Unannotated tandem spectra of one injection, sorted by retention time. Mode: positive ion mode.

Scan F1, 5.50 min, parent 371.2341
149.0557 751
155.1000 550
160.9873 442
185.1491 465
191.1147 511
201.1480 875
227.1258 682
229.1434 550
263.1195 519
285.0621 457
302.1080 511
325.2044 542
355.2410 573
369.2298 999

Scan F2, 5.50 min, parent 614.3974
227.1240 56
241.1418 54
252.2681 56
264.2747 50
282.2427 42
282.2780 961
283.2802 134
300.2888 999
301.2971 169
337.1037 59
338.1160 70
415.2364 40
429.2454 101
599.3548 62

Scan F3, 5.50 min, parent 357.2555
120.0862 203
149.0601 466
149.0953 217
157.1211 487
166.1339 287
175.0836 252
201.1087 214
201.1550 340
211.1322 428
221.1580 231
275.1997 217
287.1198 235
293.2070 999
339.2521 785

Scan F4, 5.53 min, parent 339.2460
127.1103 43
133.1057 44
185.1220 43
261.2528 50
272.1295 50
291.1951 96
292.1936 51
293.2131 107
321.2437 54
337.0496 84
337.1068 999
337.2021 44
337.2362 94
339.2482 907

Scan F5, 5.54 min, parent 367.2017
137.0470 288
165.0862 310
223.0898 423
245.2252 339
253.1451 339
259.1622 271
273.1154 372
291.1939 260
311.2274 536
333.7391 277
348.2333 265
355.1717 282
365.1938 587
365.2325 999

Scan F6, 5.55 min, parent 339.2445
95.0885 47
125.0999 58
139.0731 80
153.0738 75
165.0959 50
209.1154 46
266.1621 54
267.2046 47
277.1904 48
293.2120 97
321.1931 48
335.9990 47
337.1072 999
337.2440 89

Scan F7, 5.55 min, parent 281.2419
83.0811 308
97.0967 502
105.0499 338
123.1161 343
133.0420 308
137.1296 482
151.1105 398
153.1254 318
155.0959 363
185.1663 348
198.1538 323
245.2242 750
263.2467 422
281.2449 999

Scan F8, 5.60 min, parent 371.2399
127.1104 184
137.0895 68
165.0912 63
171.0972 107
189.1115 255
227.1638 66
243.1680 65
264.0565 69
279.2232 64
307.1958 64
309.2034 82
333.2130 82
369.2057 120
371.2441 999

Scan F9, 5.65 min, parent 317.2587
149.0577 300
155.1405 190
161.0953 158
165.1231 177
169.1059 265
171.1325 167
179.1426 186
235.2095 307
245.2260 339
253.2535 195
263.2365 197
281.2471 355
297.2487 174
299.2579 999

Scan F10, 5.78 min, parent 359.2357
125.0957 68
171.1372 102
189.1163 74
190.1121 133
195.0819 61
199.1347 96
213.1589 64
217.1038 82
217.1420 999
218.1475 70
277.1798 91
279.2356 84
313.2032 229
341.2280 74

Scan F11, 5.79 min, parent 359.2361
97.1002 72
125.0981 89
135.0734 55
153.0934 85
171.1007 70
171.1343 81
173.1001 41
189.1111 217
190.1121 44
199.1348 73
217.1428 999
218.1465 98
219.1464 39
313.2042 102

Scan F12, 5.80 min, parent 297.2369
139.1058 180
170.1737 284
183.0617 204
193.1580 187
199.1381 180
221.0007 183
233.1918 197
251.2002 999
253.1807 197
261.2268 180
279.1953 252
279.2343 259
281.2112 187
295.1790 225

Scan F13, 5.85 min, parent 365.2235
123.0800 38
195.1129 44
227.1308 39
237.1518 51
245.0810 39
251.1276 88
262.1434 38
263.0811 47
293.1197 40
295.1550 44
321.2050 39
328.2421 45
363.2546 76
365.2278 999

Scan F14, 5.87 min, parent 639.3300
171.1016 42
225.1093 68
227.1309 74
337.2269 54
339.2485 49
435.3294 41
437.2173 53
451.2283 102
452.2284 54
621.3543 45
637.3397 76
637.3686 90
637.4099 52
639.3336 999

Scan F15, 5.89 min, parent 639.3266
95.0834 21
197.0743 30
239.1266 28
337.1037 24
337.2350 65
338.1034 22
423.1632 31
423.1982 68
451.2301 40
465.2485 53
623.3458 24
625.3553 21
637.3530 105
639.3349 999

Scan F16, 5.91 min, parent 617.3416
213.1121 390
227.1301 437
245.1423 215
383.2097 636
401.2204 458
429.2451 499
430.2613 178
443.2658 759
553.3047 322
599.3459 999
600.3417 193
601.3661 191
602.4185 183
617.3435 435

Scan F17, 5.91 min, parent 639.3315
151.1099 36
211.0962 60
239.1205 89
277.1937 56
294.2177 37
337.1306 35
423.2017 63
424.2123 43
450.2599 38
465.2487 64
481.2859 36
636.3818 62
637.3589 40
639.3339 999

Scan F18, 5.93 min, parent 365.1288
151.1141 687
161.0605 999
210.0809 687
229.1232 859
236.2053 718
269.1559 640
279.1579 827
311.2317 562
320.2019 796
327.1151 609
344.1748 671
347.2188 952
349.2708 874
363.2368 796

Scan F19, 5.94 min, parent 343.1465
105.0337 172
147.1270 23
163.0376 22
163.0760 999
164.0764 104
166.0907 19
167.1033 21
241.0973 24
253.1002 21
277.1979 23
279.2319 21
300.1750 20
326.1757 19
341.2454 19

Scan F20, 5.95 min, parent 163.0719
105.0347 252
106.0384 115
127.0777 68
163.0750 999

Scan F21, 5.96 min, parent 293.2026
125.0782 699
137.1354 500
167.0779 577
177.1240 755
197.1537 611
209.1117 511
219.2082 511
235.2047 711
237.2204 611
248.1315 622
275.2062 589
285.1774 511
291.1905 999
291.2710 577

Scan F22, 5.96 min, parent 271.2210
93.0700 296
95.0812 346
97.1027 999
122.1039 346
125.1355 357
155.1091 242
171.1151 280
171.1417 500
225.1645 351
225.2293 258
235.2062 461
235.2300 269
236.2058 445
253.2073 368

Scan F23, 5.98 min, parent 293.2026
96.0873 703
111.0017 830
133.1072 577
153.0370 900
179.0366 844
183.1422 718
186.1380 549
187.0809 900
207.1121 605
221.1186 619
237.1225 774
259.2018 549
265.1458 872
276.2144 999

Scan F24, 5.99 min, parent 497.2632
104.1056 328
130.1034 258
184.0743 999
189.1080 232
219.2036 251
239.1257 314
293.2103 298
477.2905 232
478.2983 334
479.2875 248
481.3302 241
482.3221 308
486.9666 248
495.2914 665

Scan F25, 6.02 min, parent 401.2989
120.0919 628
133.1012 628
147.1148 718
151.0758 898
195.1146 943
201.1597 662
213.1084 628
238.2282 662
263.2278 741
271.0066 819
291.1895 999
308.1992 651
365.2811 775
399.1367 775

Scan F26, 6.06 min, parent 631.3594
125.0962 151
171.1034 130
217.1479 115
227.1258 890
228.1327 175
397.2242 712
398.2215 162
415.2330 782
416.2318 166
443.2646 999
444.2675 210
567.3152 148
613.3546 568
614.3605 164

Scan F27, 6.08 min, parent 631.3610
125.0944 163
171.1025 248
189.1075 148
217.1461 127
227.1277 918
365.1356 221
397.2223 490
398.2219 134
415.2299 604
416.2361 137
443.2637 999
444.2624 185
613.3624 439
614.3611 393

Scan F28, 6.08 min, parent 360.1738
105.0344 125
106.0338 22
162.8749 21
163.0751 999
164.0776 195
169.1210 18
201.1465 20
215.1248 43
217.1092 22
217.1401 25
237.1100 21
249.2280 20
294.2134 18
343.1552 29

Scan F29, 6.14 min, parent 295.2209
105.0715 46
127.0750 48
137.0989 41
151.1105 78
153.0876 68
179.1385 104
213.1599 59
217.1573 69
253.0349 55
275.1758 42
277.2151 999
278.2209 117
293.2077 45
295.2240 257

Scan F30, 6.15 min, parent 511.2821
125.0913 14
171.0990 14
227.1399 13
239.1214 121
240.1342 22
273.1770 17
277.2207 14
295.1477 128
349.2293 13
365.1395 14
382.1065 13
509.3214 14
509.3701 17
511.2887 999

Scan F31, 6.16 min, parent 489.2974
171.0999 171
189.1126 50
190.1148 52
199.1290 48
200.1299 63
217.1413 149
227.1285 240
230.1672 48
273.1718 999
274.1679 122
311.2138 55
471.3028 229
472.2999 53
487.3319 63

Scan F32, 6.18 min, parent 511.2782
137.0907 104
190.1649 119
229.1554 99
239.1237 708
240.0952 99
243.1238 111
273.1692 214
295.1506 999
367.2840 269
368.2881 196
369.2916 95
503.3490 101
509.3005 253
509.3549 166

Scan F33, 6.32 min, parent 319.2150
97.0676 639
151.0947 706
173.0864 799
175.1237 639
177.1289 612
187.1422 612
189.0480 959
211.0286 612
221.1148 733
236.2146 666
271.2245 746
275.1036 666
317.1745 679
317.2181 999

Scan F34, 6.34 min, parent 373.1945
142.1548 124
189.0974 138
203.1721 121
235.1948 130
265.1163 158
269.2213 118
293.1783 124
325.1819 112
325.2679 138
343.1304 121
371.2411 403
371.2986 109
371.3580 115
373.1966 999

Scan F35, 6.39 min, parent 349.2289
132.0969 89
167.0950 62
173.0998 83
181.0782 68
207.1001 100
231.1830 75
258.1955 62
259.1742 195
287.1770 68
302.2079 73
303.1184 68
323.1808 78
331.1384 74
349.2335 999

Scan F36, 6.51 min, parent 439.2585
213.1198 41
221.1898 38
231.1194 45
238.1478 45
239.1219 119
243.1468 45
273.1757 63
295.1416 46
333.2166 38
357.2463 52
391.3118 43
421.3478 130
437.2805 61
439.2642 999

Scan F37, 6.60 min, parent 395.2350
107.0822 39
113.1335 49
173.0601 35
193.0898 36
197.1381 49
209.1230 46
224.0996 45
233.0595 41
239.0899 40
278.1813 68
341.2804 48
377.3222 253
378.3253 100
395.2407 999

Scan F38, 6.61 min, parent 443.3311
173.1328 24
189.1123 26
192.1084 22
195.1362 30
233.1511 23
241.1581 23
251.1797 27
261.1842 33
287.2051 28
319.2249 38
406.2750 36
426.3528 27
427.3644 40
443.3350 999

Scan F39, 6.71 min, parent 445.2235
125.0957 94
137.1344 42
179.0685 63
231.0459 39
259.0338 209
277.0431 57
315.0962 276
333.1080 85
371.1602 79
389.1358 41
389.1709 263
425.3415 44
443.2575 43
443.3329 999

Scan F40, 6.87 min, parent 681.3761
155.1143 45
197.1048 51
355.2584 52
413.3698 46
446.2727 44
449.2568 84
451.2248 47
465.2381 94
472.2922 48
473.2890 46
493.2642 71
679.3927 107
679.4511 106
681.3832 999

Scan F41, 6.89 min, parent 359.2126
81.0718 82
125.0020 54
127.1111 42
143.1036 48
165.1230 60
185.1526 55
193.2015 62
195.1284 73
277.2650 51
294.2432 56
295.2602 103
313.2735 71
325.2845 52
359.2174 999

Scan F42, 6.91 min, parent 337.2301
166.0931 69
167.1042 36
173.1322 39
179.1071 107
180.1181 43
193.1212 999
194.1219 85
207.1349 39
217.1427 41
291.1531 73
291.1945 827
292.2012 184
335.2345 51
335.2578 48

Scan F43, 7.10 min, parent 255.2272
97.0913 210
109.1011 217
135.1101 259
140.0757 240
143.1058 336
164.9866 236
167.1369 286
171.1436 297
197.0790 297
199.1628 255
219.2144 427
220.1619 236
237.2210 999
255.2246 545

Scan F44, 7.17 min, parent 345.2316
97.0966 202
115.9944 509
125.0828 336
163.0701 461
201.1371 279
209.1492 403
239.1999 615
245.2234 423
259.2002 317
269.2165 403
293.2845 999
297.2857 480
308.2619 375
309.2743 480

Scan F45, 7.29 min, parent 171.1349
111.0812 240
113.0594 76
171.1381 999

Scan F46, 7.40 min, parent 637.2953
151.0126 179
203.1337 244
227.0440 314
337.0221 401
393.0874 271
435.3105 190
469.1097 344
525.1846 276
526.1669 219
571.4346 184
581.2361 999
582.2512 282
599.3882 257
635.4537 544

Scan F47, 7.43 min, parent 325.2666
97.0973 52
109.0733 49
109.0980 113
123.1150 50
135.1142 46
141.1231 57
169.1212 223
184.1445 43
209.1516 55
224.1758 45
237.1811 43
251.2315 93
279.2325 999
280.2314 102

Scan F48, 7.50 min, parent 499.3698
119.0817 176
175.1462 528
189.1608 379
191.1761 265
203.1743 111
217.1871 263
219.2066 140
249.1770 244
250.1894 124
379.3336 131
439.3476 179
440.3609 282
480.3353 115
499.3731 999

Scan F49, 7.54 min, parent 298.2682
83.0873 44
95.0847 103
103.0747 79
109.0978 53
125.1010 55
127.1505 52
137.1053 47
233.2240 56
239.1726 56
239.2378 535
257.2470 999
258.2512 149
275.2542 45
279.2173 63

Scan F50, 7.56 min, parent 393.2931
114.1448 277
156.9783 331
187.0679 292
187.1389 315
224.0922 377
231.8680 300
233.0668 307
243.2060 307
347.2600 315
357.2662 615
370.2027 238
375.2492 407
391.2441 254
391.2885 999

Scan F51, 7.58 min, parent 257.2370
89.0580 554
100.9723 999
109.0990 434
111.0744 293
111.1158 543
112.1194 749
122.1085 500
125.0905 662
187.1707 521

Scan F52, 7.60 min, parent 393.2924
161.9142 18
175.1475 26
206.1136 55
225.1702 51
239.1773 24
272.0883 36
279.2286 71
289.1699 45
303.2654 37
336.2268 26
354.1864 66
391.1771 34
391.2717 35
393.2959 999

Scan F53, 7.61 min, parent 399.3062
97.0666 479
98.0695 203
103.0767 238
125.0578 486
143.0686 999
161.0881 351
191.1749 186
191.1962 313
239.2338 586
250.9063 203
275.2703 224
381.2930 248
382.3047 231
397.1585 207

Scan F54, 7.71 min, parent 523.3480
211.0949 155
215.1301 162
237.0860 226
281.1461 134
293.1354 240
293.1659 159
333.1433 162
335.2496 198
349.2611 173
401.2859 145
465.2628 148
483.3564 155
507.3624 265
521.3442 999

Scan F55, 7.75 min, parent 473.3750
125.0945 174
185.1503 49
217.1441 484
218.1486 127
239.2354 148
313.2720 663
314.2737 186
331.2887 100
387.1428 52
411.3225 57
453.3703 55
455.3721 999
456.3758 450
457.3821 72

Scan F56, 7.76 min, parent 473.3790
125.0977 46
217.1441 685
218.1490 97
221.1468 49
221.2244 72
239.2349 68
240.2374 84
313.2707 871
314.2532 61
331.2799 91
455.3106 62
455.3721 999
456.3737 497
457.3809 128

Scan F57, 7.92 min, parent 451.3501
149.1302 82
177.1638 122
187.1447 107
189.1641 94
201.1627 259
203.1798 160
215.1797 102
229.1598 84
235.1691 82
247.1773 90
261.1872 109
391.3391 271
449.3341 75
451.3536 999

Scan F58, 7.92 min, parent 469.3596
153.1259 501
175.1487 192
186.1500 177
187.1463 619
189.1602 303
191.1818 419
201.1656 290
203.1750 300
207.1729 198
219.2318 179
247.1707 187
392.3133 185
451.3651 474
469.3651 999

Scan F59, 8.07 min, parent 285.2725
89.0615 147
111.1145 121
114.1026 177
139.0746 112
163.1556 158
185.1043 59
215.1970 222
220.1592 121
243.1327 204
249.8934 96
265.2459 102
269.1429 104
285.2762 999

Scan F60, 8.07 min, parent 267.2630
109.0966 592
109.1107 703
111.1200 469
123.1130 567
151.1455 999
169.0383 839
195.9947 580
203.1781 654
233.2400 863

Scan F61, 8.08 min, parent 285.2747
89.0579 86
107.0870 90
111.1058 62
139.1098 53
163.1478 122
200.1707 41
201.1606 39
209.0814 79
225.0173 14
243.1241 73
258.0940 17
285.2787 999

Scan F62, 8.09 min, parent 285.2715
97.1000 129
103.0925 87
113.0789 134
125.0924 140
165.1669 91
178.1632 114
207.0702 76
229.2159 125
235.8683 154
241.2402 40
247.2160 65
285.2742 999

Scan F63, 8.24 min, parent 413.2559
98.1037 886
107.0497 741
109.0976 999
161.0466 709
175.1213 886
185.1343 950
197.1272 838
219.1434 725
239.2361 821
241.0689 773
247.1572 950
335.1453 983
397.3848 854
411.3625 821

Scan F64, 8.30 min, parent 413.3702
105.0716 205
116.0575 245
159.1160 555
161.1283 245
173.1317 188
183.0585 199
185.1254 191
219.1772 313
255.1877 196
257.1931 236
353.3128 322
395.3692 461
396.3897 194
413.3733 999

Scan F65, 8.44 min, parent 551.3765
94.0308 124
137.0757 154
239.1258 999
273.1710 116
277.2180 112
295.1534 220
295.2305 236
303.1415 122
311.1940 106
313.2954 120
339.2819 152
387.1436 106
439.3522 152
549.4095 170

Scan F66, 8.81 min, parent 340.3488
98.1064 45
113.0598 40
135.1175 49
137.0353 51
142.1235 44
149.0961 44
156.1373 40
193.0801 56
235.1005 47
295.1874 54
303.2991 51
323.2612 46
338.3443 309
340.3521 999

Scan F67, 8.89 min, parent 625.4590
228.9100 28
247.9371 28
288.9261 34
289.9467 44
290.9357 39
331.9496 47
333.9509 35
393.9649 29
477.9762 33
540.0057 101
622.0311 885
623.0367 457
623.4540 27
625.4671 999

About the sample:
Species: Mus musculus
Acquired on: maXis
Preparation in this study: Mouse samples and SA113 culture extracts (EtOAc/CHCl3 or MeOH) analysed by LC-MS on a maXis qTOF instrument.
Group: G1
Data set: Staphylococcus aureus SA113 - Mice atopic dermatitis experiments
